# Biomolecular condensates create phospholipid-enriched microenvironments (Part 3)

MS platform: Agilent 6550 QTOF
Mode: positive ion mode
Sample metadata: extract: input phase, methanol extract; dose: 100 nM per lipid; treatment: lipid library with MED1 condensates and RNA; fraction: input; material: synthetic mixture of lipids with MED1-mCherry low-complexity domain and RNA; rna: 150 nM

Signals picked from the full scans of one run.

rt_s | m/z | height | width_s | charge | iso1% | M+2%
118 | 237.112 | 4.6e5 | 20 | - | - | -
118 | 294.205 | 2.6e5 | 34 | - | - | -
118 | 308.207 | 1.5e5 | 19 | 1 | 23 | -
118 | 221.117 | 1.3e5 | 18 | 1 | 15 | -
118 | 325.201 | 1.1e5 | 30 | 1 | 30 | -
118 | 291.181 | 7.1e4 | 20 | - | - | -
118 | 292.191 | 6.6e4 | 71 | - | - | -
118 | 209.117 | 6.5e4 | 23 | - | - | -
118 | 773.589 | 6.5e4 | 46 | - | - | -
121 | 415.211 | 6.1e4 | 35 | 1 | 26 | -
121 | 238.144 | 5.5e4 | 34 | - | - | -
122 | 746.562 | 7.3e4 | 17 | 1 | 39 | -
123 | 311.185 | 1.9e5 | 13 | - | - | -
123 | 674.463 | 6.8e4 | 58 | 1 | 45 | -
126 | 792.629 | 1.1e5 | 56 | 1 | 58 | 17
126 | 266.211 | 8.0e4 | 16 | - | - | -
129 | 146.081 | 1.7e5 | 14 | 1 | 8 | -
134 | 168.102 | 5.8e4 | 7 | - | - | -
140 | 250.987 | 1.6e5 | 48 | - | - | -
142 | 304.300 | 5.5e4 | 16 | 1 | 26 | -
143 | 208.170 | 2.0e5 | 11 | - | - | -
143 | 276.268 | 9.7e4 | 10 | 1 | 24 | -
144 | 378.239 | 1.1e5 | 6 | 1 | 23 | -
145 | 248.237 | 1.6e5 | 8 | 1 | 21 | -
145 | 262.253 | 9.2e4 | 10 | 1 | 22 | -
146 | 326.378 | 8.5e4 | 5 | 1 | 23 | -
146 | 196.169 | 6.8e4 | 11 | 1 | 17 | -
146 | 290.284 | 5.9e4 | 12 | - | - | -
147 | 220.206 | 1.7e5 | 8 | 1 | 18 | -
147 | 234.221 | 1.2e5 | 9 | 1 | 18 | -
147 | 368.389 | 9.4e4 | 5 | 1 | 28 | -
147 | 396.420 | 6.6e4 | 5 | 1 | 33 | -
148 | 340.357 | 1.4e5 | 4 | 1 | 24 | -
148 | 332.331 | 8.9e4 | 6 | 1 | 28 | -
148 | 292.226 | 5.5e4 | 7 | - | - | -
149 | 312.326 | 1.8e5 | 5 | 1 | 22 | -
149 | 206.190 | 1.3e5 | 7 | 1 | 15 | -
149 | 192.175 | 1.2e5 | 6 | 1 | 17 | -
149 | 250.144 | 6.3e4 | 5 | 1 | 18 | -
150 | 242.284 | 2.5e5 | 4 | 1 | 18 | -
150 | 284.295 | 1.8e5 | 5 | 1 | 22 | -
151 | 350.059 | 1.0e6 | 5 | 1 | 13 | 17
151 | 219.175 | 4.9e5 | 4 | - | - | -
151 | 256.264 | 9.1e4 | 5 | - | - | -
151 | 196.046 | 7.2e4 | 5 | - | - | -
151 | 209.201 | 5.8e4 | 5 | - | - | -
151 | 262.214 | 5.5e4 | 5 | - | - | -
152 | 266.212 | 4.2e5 | 5 | 1 | 19 | -
152 | 262.181 | 3.7e5 | 5 | 1 | 17 | -
152 | 590.207 | 2.0e5 | 7 | 1 | 32 | 7
152 | 573.181 | 1.4e5 | 9 | 1 | 35 | 16
152 | 466.176 | 1.1e5 | 9 | 1 | 23 | -
152 | 195.186 | 6.7e4 | 5 | - | - | -
152 | 228.232 | 6.2e4 | 5 | - | - | -
152 | 449.149 | 6.2e4 | 10 | 1 | 22 | -
152 | 288.289 | 6.1e4 | 6 | 1 | 22 | -
152 | 178.159 | 5.4e4 | 7 | 1 | 18 | -
153 | 279.208 | 2.8e6 | 4 | 1 | 16 | 2
153 | 348.043 | 1.3e5 | 8 | 1 | 15 | -
153 | 214.181 | 7.6e4 | 5 | - | - | -
153 | 181.170 | 7.3e4 | 4 | - | - | -
153 | 168.011 | 7.0e4 | 13 | - | - | -
153 | 137.096 | 5.9e4 | 4 | - | - | -
154 | 244.206 | 2.1e5 | 4 | - | - | -
154 | 274.274 | 1.0e5 | 5 | - | - | -
154 | 254.176 | 9.8e4 | 4 | - | - | -
154 | 226.180 | 9.3e4 | 6 | - | - | -
154 | 167.154 | 7.9e4 | 4 | - | - | -
154 | 211.181 | 5.5e4 | 5 | - | - | -
155 | 277.192 | 9.1e6 | 5 | 1 | 16 | -
155 | 295.203 | 1.9e5 | 6 | 1 | 18 | -
155 | 130.159 | 1.8e5 | 4 | - | - | -
155 | 282.207 | 1.5e5 | 5 | - | - | -
156 | 170.117 | 2.4e5 | 7 | 1 | 11 | -
156 | 275.175 | 1.1e5 | 5 | - | - | -
156 | 153.138 | 5.8e4 | 5 | - | - | -
157 | 198.149 | 1.1e5 | 5 | 1 | 15 | -
157 | 123.080 | 7.4e4 | 5 | - | - | -
157 | 139.122 | 7.0e4 | 5 | - | - | -
157 | 158.095 | 6.5e4 | 6 | - | - | -
157 | 220.170 | 6.0e4 | 24 | 1 | 20 | -
158 | 235.180 | 2.1e5 | 4 | - | - | -
158 | 139.086 | 7.1e4 | 5 | - | - | -
158 | 182.153 | 6.0e4 | 5 | - | - | -
159 | 557.098 | 8.2e5 | 6 | 1 | 23 | 28
159 | 362.058 | 1.4e5 | 6 | 1 | 15 | 18
159 | 208.046 | 1.1e5 | 6 | - | - | -
159 | 403.085 | 7.7e4 | 6 | - | - | -
159 | 179.019 | 5.9e4 | 6 | - | - | -
160 | 516.209 | 1.9e5 | 14 | 1 | 29 | 12
160 | 331.260 | 1.6e5 | 5 | - | - | -
161 | 311.191 | 1.6e5 | 20 | - | - | -
161 | 764.136 | 8.8e4 | 6 | - | - | -
161 | 154.122 | 7.1e4 | 4 | - | - | -
163 | 292.115 | 5.8e4 | 22 | - | - | -
165 | 293.101 | 1.8e7 | 22 | 1 | 13 | 2
165 | 160.061 | 1.6e5 | 18 | - | - | -
165 | 159.077 | 7.9e4 | 16 | - | - | -
165 | 132.066 | 5.9e4 | 18 | - | - | -
166 | 187.072 | 1.2e5 | 15 | - | - | -
167 | 237.113 | 4.4e5 | 21 | 1 | 15 | -
167 | 176.092 | 1.6e5 | 13 | 1 | 14 | -
167 | 930.191 | 7.9e4 | 148 | 1 | 37 | -
167 | 251.238 | 6.4e4 | 19 | - | - | -
167 | 131.082 | 5.7e4 | 16 | - | - | -
168 | 321.131 | 1.1e5 | 19 | - | - | -
168 | 307.115 | 1.0e5 | 20 | - | - | -
168 | 158.082 | 1.0e5 | 13 | - | - | -
171 | 195.124 | 4.9e5 | 14 | 1 | 10 | -
172 | 253.167 | 6.0e4 | 13 | - | - | -
182 | 790.589 | 5.6e4 | 29 | 1 | 43 | -
183 | 279.208 | 1.1e5 | 90 | - | - | -
184 | 266.213 | 5.5e4 | 81 | - | - | -
199 | 239.151 | 6.2e5 | 17 | 1 | 12 | -
199 | 256.177 | 1.8e5 | 17 | 1 | 16 | -
205 | 250.129 | 9.8e4 | 17 | - | - | -
214 | 294.209 | 1.5e5 | 7 | - | - | -
219 | 187.072 | 1.4e5 | 327 | - | - | -
219 | 159.077 | 1.0e5 | 234 | - | - | -
227 | 189.088 | 3.2e5 | 292 | - | - | -
230 | 227.176 | 2.2e5 | 21 | - | - | -
232 | 283.176 | 2.8e5 | 18 | 1 | 16 | -
233 | 300.202 | 4.8e5 | 20 | 1 | 14 | -
233 | 131.082 | 7.3e4 | 322 | - | - | -
254 | 294.209 | 1.5e5 | 12 | - | - | -
257 | 294.103 | 2.2e6 | 291 | - | - | -
274 | 327.202 | 1.1e5 | 22 | 1 | 21 | -
275 | 247.093 | 6.0e4 | 282 | - | - | -
276 | 344.229 | 6.1e5 | 22 | 1 | 17 | -
287 | 295.104 | 3.8e5 | 304 | - | - | -
318 | 277.192 | 7.7e5 | 173 | - | - | -
318 | 294.209 | 1.3e5 | 7 | - | - | -
320 | 388.255 | 5.3e5 | 18 | 1 | 19 | -
324 | 278.195 | 1.4e5 | 170 | - | - | -
338 | 292.114 | 8.4e4 | 78 | - | - | -
339 | 294.209 | 1.3e5 | 11 | - | - | -
348 | 571.431 | 7.6e4 | 14 | 2 | 59 | -
351 | 294.209 | 1.3e5 | 17 | - | - | -
358 | 432.281 | 3.8e5 | 15 | 1 | 21 | -
371 | 593.443 | 1.1e5 | 14 | 2 | 63 | -
377 | 321.130 | 1.9e5 | 13 | 1 | 15 | -
390 | 476.308 | 2.8e5 | 12 | 1 | 23 | -
393 | 615.457 | 1.4e5 | 13 | 2 | 68 | -
399 | 453.344 | 1.8e5 | 11 | 1 | 26 | -
399 | 601.441 | 5.8e4 | 14 | 2 | 64 | -
405 | 294.209 | 1.3e5 | 11 | - | - | -
410 | 637.470 | 1.5e5 | 13 | 2 | 68 | -
415 | 160.061 | 1.6e5 | 308 | - | - | -
418 | 520.333 | 1.8e5 | 12 | 1 | 25 | -
418 | 143.082 | 7.2e4 | 277 | - | - | -
420 | 623.454 | 5.5e4 | 14 | 2 | 67 | -
422 | 293.101 | 1.7e7 | 312 | - | - | -
430 | 659.482 | 1.4e5 | 13 | 2 | 70 | -
431 | 921.244 | 1.1e5 | 17 | 1 | 34 | -
431 | 317.057 | 7.4e4 | 18 | - | - | -
434 | 134.081 | 1.8e5 | 12 | - | - | -
437 | 645.467 | 5.6e4 | 12 | 2 | 73 | -
446 | 681.496 | 1.3e5 | 12 | 2 | 79 | -
446 | 564.359 | 1.3e5 | 12 | 1 | 27 | -
453 | 235.093 | 4.2e5 | 35 | 1 | 11 | -
454 | 371.076 | 1.1e5 | 332 | - | - | -
459 | 294.178 | 1.9e5 | 113 | - | - | -
461 | 703.509 | 1.1e5 | 12 | 2 | 75 | -
471 | 608.386 | 8.7e4 | 12 | 1 | 31 | -
472 | 194.103 | 2.2e6 | 9 | 1 | 7 | 1
474 | 399.358 | 7.3e4 | 11 | 1 | 27 | -
477 | 725.522 | 7.2e4 | 12 | 2 | 83 | -
480 | 127.073 | 6.3e4 | 12 | - | - | -
484 | 371.327 | 1.7e5 | 10 | 1 | 22 | -
486 | 557.098 | 2.3e5 | 29 | 1 | 22 | 29
488 | 176.056 | 2.9e5 | 16 | 1 | 8 | -
488 | 190.072 | 1.6e5 | 17 | 1 | 10 | -
495 | 652.412 | 6.5e4 | 14 | 1 | 31 | -
497 | 343.296 | 1.7e5 | 10 | 1 | 21 | -
500 | 315.081 | 1.6e6 | 59 | 1 | 11 | 2
500 | 343.111 | 9.1e4 | 16 | 1 | 14 | -
502 | 333.168 | 6.0e4 | 21 | 1 | 19 | -
510 | 274.104 | 6.3e4 | 23 | - | - | -
513 | 178.071 | 1.3e5 | 18 | 1 | 8 | -
514 | 180.087 | 3.7e5 | 13 | 1 | 8 | -
516 | 221.118 | 9.8e4 | 165 | 1 | 21 | -
516 | 226.152 | 5.6e4 | 115 | - | - | -
517 | 326.205 | 6.6e4 | 118 | - | - | -
519 | 225.149 | 3.6e5 | 113 | - | - | -
520 | 294.205 | 2.1e5 | 125 | - | - | -
520 | 223.206 | 7.5e4 | 129 | 1 | 20 | -
520 | 219.138 | 6.9e4 | 68 | - | - | -
521 | 311.187 | 4.4e5 | 84 | 1 | 20 | 3
521 | 325.202 | 3.0e5 | 116 | - | - | -
521 | 251.237 | 1.1e5 | 114 | - | - | -
526 | 131.045 | 6.2e4 | 12 | - | - | -
528 | 264.084 | 1.0e6 | 11 | 1 | 10 | 2
528 | 234.085 | 1.3e5 | 11 | - | - | -
528 | 306.130 | 8.6e4 | 31 | - | - | -
528 | 286.065 | 1.0e5 | 12 | 1 | 11 | -
532 | 88.039 | 9.8e4 | 14 | - | - | -
533 | 134.045 | 3.5e5 | 14 | 1 | 5 | -
535 | 205.083 | 6.9e4 | 17 | - | - | -
540 | 132.066 | 1.1e5 | 34 | - | - | -
540 | 220.093 | 7.0e4 | 25 | - | - | -
541 | 355.012 | 1.4e5 | 10 | 1 | 12 | 57
542 | 231.061 | 9.2e4 | 9 | 1 | 10 | -
543 | 666.604 | 5.4e4 | 13 | 1 | 51 | 18
544 | 636.593 | 7.6e4 | 13 | 1 | 41 | -
549 | 321.130 | 2.8e6 | 72 | 1 | 12 | 2
549 | 349.018 | 5.5e5 | 13 | 1 | 15 | 42
550 | 697.028 | 6.2e4 | 11 | 1 | 37 | 75
554 | 335.233 | 6.3e4 | 67 | - | - | -
555 | 118.050 | 5.6e4 | 32 | - | - | -
556 | 351.228 | 4.5e5 | 72 | 1 | 22 | -
557 | 59.060 | 3.7e5 | 63 | - | - | -
557 | 383.254 | 1.7e5 | 53 | 1 | 25 | 5
557 | 369.241 | 1.4e5 | 49 | 1 | 23 | -
558 | 368.255 | 1.2e5 | 48 | - | - | -
558 | 519.488 | 7.0e4 | 11 | 1 | 43 | 9
561 | 343.111 | 8.3e4 | 38 | 1 | 15 | -
562 | 290.270 | 1.5e5 | 9 | 1 | 23 | -
563 | 291.130 | 5.8e4 | 13 | - | - | -
566 | 329.097 | 1.4e6 | 24 | 1 | 12 | -
567 | 203.103 | 1.6e5 | 24 | - | - | -
568 | 385.091 | 1.5e5 | 17 | 1 | 18 | -
569 | 307.116 | 2.0e7 | 24 | 1 | 16 | 3
569 | 174.076 | 1.1e5 | 20 | - | - | -
569 | 201.087 | 8.6e4 | 23 | - | - | -
571 | 261.108 | 9.3e4 | 18 | - | - | -
574 | 365.167 | 5.3e5 | 29 | 1 | 17 | -
576 | 249.109 | 6.0e5 | 14 | 1 | 12 | -
576 | 263.088 | 4.5e5 | 13 | 1 | 11 | -
582 | 315.081 | 1.2e5 | 8 | - | - | -
582 | 127.050 | 9.0e4 | 10 | - | - | -
583 | 293.100 | 1.0e6 | 9 | 1 | 12 | 2
584 | 352.232 | 7.4e4 | 43 | - | - | -
585 | 423.431 | 6.5e4 | 10 | 1 | 28 | -
586 | 332.331 | 8.8e4 | 10 | 1 | 23 | -
587 | 205.082 | 7.9e4 | 19 | - | - | -
588 | 314.096 | 3.3e5 | 16 | - | - | -
588 | 444.404 | 8.5e4 | 11 | 1 | 30 | -
590 | 350.167 | 1.3e5 | 11 | 1 | 20 | -
590 | 395.400 | 6.8e4 | 12 | 1 | 29 | -
591 | 292.115 | 8.8e6 | 11 | - | - | -
591 | 293.114 | 1.0e6 | 8 | 1 | 16 | 2
591 | 442.389 | 8.8e4 | 12 | 1 | 31 | -
592 | 430.390 | 1.5e6 | 11 | 1 | 27 | 4
594 | 217.082 | 5.6e5 | 11 | 1 | 11 | -
594 | 189.087 | 6.9e4 | 11 | - | - | -
594 | 304.300 | 6.4e4 | 10 | 1 | 27 | -
595 | 428.375 | 1.5e6 | 10 | 1 | 26 | -
595 | 416.374 | 2.3e5 | 11 | 1 | 26 | 5
595 | 476.358 | 7.9e4 | 11 | 1 | 28 | -
596 | 636.143 | 6.6e4 | 7 | - | - | -
597 | 316.321 | 8.3e4 | 11 | 1 | 21 | -
597 | 345.037 | 5.5e4 | 9 | - | - | -
598 | 402.359 | 1.5e6 | 11 | 1 | 26 | 4
599 | 219.174 | 7.6e4 | 12 | - | - | -
601 | 400.378 | 2.6e5 | 11 | 1 | 25 | -
601 | 309.094 | 1.4e5 | 11 | 1 | 12 | -
601 | 400.344 | 1.3e5 | 10 | 1 | 25 | -
602 | 398.364 | 5.5e5 | 10 | 1 | 27 | -
602 | 230.248 | 7.3e4 | 11 | 1 | 17 | -
602 | 388.342 | 7.1e4 | 10 | 1 | 25 | -
604 | 396.348 | 5.6e4 | 11 | 1 | 37 | -
605 | 288.290 | 3.1e5 | 9 | 1 | 19 | 3
605 | 374.327 | 2.3e5 | 10 | 1 | 23 | 4
606 | 372.348 | 4.5e5 | 11 | 1 | 24 | -
607 | 279.208 | 1.3e6 | 11 | 1 | 16 | 2
607 | 367.094 | 7.0e4 | 18 | - | - | -
608 | 368.255 | 1.4e5 | 43 | - | - | -
608 | 274.274 | 1.1e5 | 10 | 1 | 19 | -
609 | 155.082 | 5.6e5 | 10 | 1 | 9 | -
609 | 351.228 | 3.4e5 | 43 | - | - | -
609 | 369.241 | 1.6e5 | 22 | 1 | 23 | -
609 | 370.332 | 5.8e4 | 11 | 1 | 33 | -
610 | 59.059 | 3.6e5 | 43 | 1 | 3 | -
610 | 383.255 | 1.8e5 | 25 | 1 | 23 | 5
611 | 444.369 | 7.1e4 | 12 | 1 | 29 | -
613 | 344.316 | 5.4e4 | 9 | 1 | 21 | -
614 | 335.234 | 1.8e5 | 30 | 1 | 22 | -
614 | 295.203 | 1.5e5 | 12 | 1 | 19 | -
617 | 284.332 | 1.0e5 | 10 | 1 | 22 | -
617 | 199.119 | 5.9e4 | 18 | - | - | -
620 | 277.192 | 4.5e6 | 13 | 1 | 16 | -
620 | 125.071 | 3.2e5 | 9 | 1 | 7 | -
620 | 325.226 | 5.4e4 | 7 | - | - | -
621 | 607.159 | 4.3e5 | 8 | 1 | 35 | 22
622 | 130.159 | 7.0e5 | 11 | 1 | 10 | -
624 | 293.168 | 9.7e5 | 12 | - | - | -
626 | 234.109 | 5.7e4 | 10 | - | - | -
630 | 118.086 | 1.2e5 | 14 | - | - | -
630 | 138.091 | 6.3e4 | 8 | - | - | -
631 | 235.181 | 2.1e5 | 7 | 1 | 16 | -
633 | 210.134 | 3.5e5 | 5 | - | - | -
633 | 299.107 | 7.1e4 | 8 | - | - | -
633 | 318.228 | 6.3e4 | 8 | - | - | -
634 | 239.176 | 9.6e4 | 6 | - | - | -
634 | 338.292 | 7.7e4 | 9 | - | - | -
634 | 226.192 | 6.5e4 | 6 | - | - | -
634 | 124.087 | 6.3e4 | 5 | - | - | -
634 | 187.108 | 5.4e4 | 5 | - | - | -
635 | 122.082 | 5.4e5 | 7 | - | - | -
635 | 143.118 | 6.7e4 | 6 | - | - | -
636 | 122.096 | 6.9e5 | 6 | 1 | 9 | -
636 | 192.160 | 1.1e5 | 6 | - | - | -
638 | 307.124 | 1.5e6 | 5 | 1 | 14 | -
638 | 915.228 | 2.1e5 | 12 | 1 | 35 | -
639 | 315.081 | 8.9e5 | 9 | 1 | 12 | -
639 | 351.153 | 8.8e5 | 12 | 1 | 17 | 3
639 | 623.137 | 4.3e5 | 12 | 1 | 22 | 6
639 | 331.046 | 1.5e5 | 13 | - | - | -
649 | 247.093 | 7.2e4 | 27 | - | - | -
652 | 293.101 | 2.4e7 | 44 | 1 | 20 | 3
652 | 132.066 | 1.2e5 | 19 | - | - | -
653 | 160.061 | 3.7e5 | 19 | 1 | 7 | -
658 | 235.093 | 3.6e6 | 6 | 1 | 8 | -
658 | 331.045 | 1.1e5 | 7 | - | - | -
660 | 237.108 | 9.0e4 | 5 | - | - | -
665 | 187.072 | 1.4e6 | 10 | 1 | 8 | -
668 | 249.108 | 1.8e5 | 10 | 1 | 12 | -
671 | 118.086 | 2.6e5 | 41 | - | - | -
673 | 294.205 | 8.4e4 | 14 | - | - | -
675 | 177.087 | 1.8e5 | 9 | - | - | -
678 | 352.155 | 5.4e4 | 135 | - | - | -
682 | 351.152 | 3.7e5 | 140 | - | - | -
706 | 191.103 | 1.3e5 | 10 | - | - | -
720 | 368.255 | 7.9e4 | 150 | - | - | -
721 | 148.097 | 8.0e4 | 10 | - | - | -
723 | 189.087 | 1.5e5 | 186 | 1 | 10 | -
724 | 177.088 | 1.2e6 | 10 | 1 | 6 | 1
724 | 59.060 | 3.1e5 | 175 | - | - | -
725 | 365.167 | 2.8e5 | 143 | 1 | 17 | -
733 | 205.118 | 8.7e4 | 10 | - | - | -
735 | 351.228 | 2.6e5 | 178 | 1 | 21 | -
735 | 369.240 | 1.8e5 | 173 | 1 | 22 | -
735 | 282.229 | 5.5e4 | 13 | - | - | -
738 | 383.254 | 1.4e5 | 181 | - | - | -
756 | 129.066 | 6.0e5 | 18 | 1 | 6 | -
788 | 224.128 | 3.1e5 | 28 | - | - | -
800 | 194.117 | 6.6e4 | 17 | - | - | -
840 | 399.071 | 1.6e5 | 20 | 1 | 19 | 19
849 | 85.076 | 7.5e4 | 23 | - | - | -
850 | 531.200 | 1.7e5 | 17 | 1 | 19 | -
850 | 465.308 | 1.4e5 | 26 | 1 | 29 | 7
851 | 141.114 | 3.8e6 | 21 | 1 | 7 | -
851 | 451.293 | 2.9e5 | 22 | 1 | 25 | -
851 | 433.281 | 1.8e5 | 25 | 1 | 28 | -
851 | 417.286 | 9.6e4 | 26 | - | - | -
866 | 322.133 | 1.6e5 | 324 | - | - | -
890 | 321.130 | 1.2e6 | 326 | - | - | -
891 | 293.173 | 8.0e5 | 342 | - | - | -
891 | 292.114 | 1.2e5 | 328 | - | - | -
918 | 294.178 | 1.2e5 | 323 | - | - | -
919 | 385.091 | 6.5e4 | 117 | - | - | -
952 | 118.122 | 9.4e4 | 23 | - | - | -
953 | 307.116 | 1.5e7 | 132 | 1 | 13 | 2
954 | 237.112 | 1.9e5 | 288 | - | - | -
963 | 174.076 | 7.2e4 | 131 | - | - | -
996 | 351.152 | 9.2e4 | 37 | 1 | 16 | -
998 | 315.081 | 3.4e6 | 45 | 1 | 10 | 2
999 | 365.167 | 1.4e5 | 40 | 1 | 18 | -
1003 | 330.100 | 6.0e5 | 47 | - | - | -
1006 | 329.097 | 5.6e6 | 46 | - | - | -
1006 | 331.101 | 1.1e5 | 46 | - | - | -
1008 | 314.096 | 9.8e4 | 43 | - | - | -
1013 | 343.112 | 5.9e5 | 48 | 1 | 13 | 3
1025 | 369.239 | 3.1e5 | 55 | 1 | 22 | -
1050 | 346.010 | 1.3e5 | 43 | - | - | -
1051 | 367.992 | 6.6e4 | 42 | 1 | 14 | -
1073 | 337.062 | 2.1e5 | 141 | - | - | -
1079 | 268.999 | 3.2e5 | 57 | - | - | -
1079 | 381.026 | 5.6e4 | 88 | - | - | -
1080 | 64.015 | 1.1e5 | 125 | - | - | -
1083 | 359.044 | 1.1e5 | 116 | 1 | 15 | -
1084 | 186.996 | 3.7e5 | 70 | - | - | -
1084 | 351.002 | 5.5e4 | 53 | - | - | -
1086 | 104.992 | 4.6e5 | 82 | - | - | -
1093 | 299.162 | 9.1e4 | 128 | - | - | -
1103 | 351.078 | 7.7e4 | 141 | - | - | -
1105 | 315.157 | 1.1e5 | 127 | - | - | -
1110 | 247.131 | 1.3e5 | 131 | - | - | -
1121 | 347.183 | 2.7e5 | 141 | - | - | -
1125 | 352.231 | 7.9e4 | 439 | - | - | -
1132 | 333.168 | 2.7e5 | 66 | 1 | 19 | -
1142 | 367.094 | 7.3e4 | 183 | - | - | -
1153 | 343.112 | 6.9e5 | 92 | - | - | -
1161 | 344.115 | 9.8e4 | 88 | 1 | 18 | -
1167 | 314.096 | 1.1e5 | 93 | - | - | -
1170 | 331.101 | 1.3e5 | 100 | 1 | 11 | -
1175 | 329.097 | 6.4e6 | 100 | - | - | -
1179 | 330.100 | 6.9e5 | 102 | - | - | -
1193 | 316.083 | 3.9e5 | 115 | - | - | -
1198 | 315.081 | 3.7e6 | 113 | - | - | -
1200 | 317.085 | 7.3e4 | 116 | - | - | -
1241 | 293.099 | 2.5e6 | 194 | - | - | -
1248 | 294.101 | 2.7e5 | 196 | - | - | -
1282 | 351.151 | 2.7e5 | 153 | - | - | -
1304 | 365.167 | 5.7e5 | 224 | 1 | 17 | -
1312 | 351.228 | 3.7e5 | 441 | - | - | -
1366 | 369.239 | 9.3e5 | 239 | 1 | 23 | 4
1366 | 335.233 | 2.0e5 | 336 | - | - | -
1366 | 384.257 | 1.1e5 | 330 | - | - | -
1379 | 59.059 | 9.6e5 | 235 | - | - | -
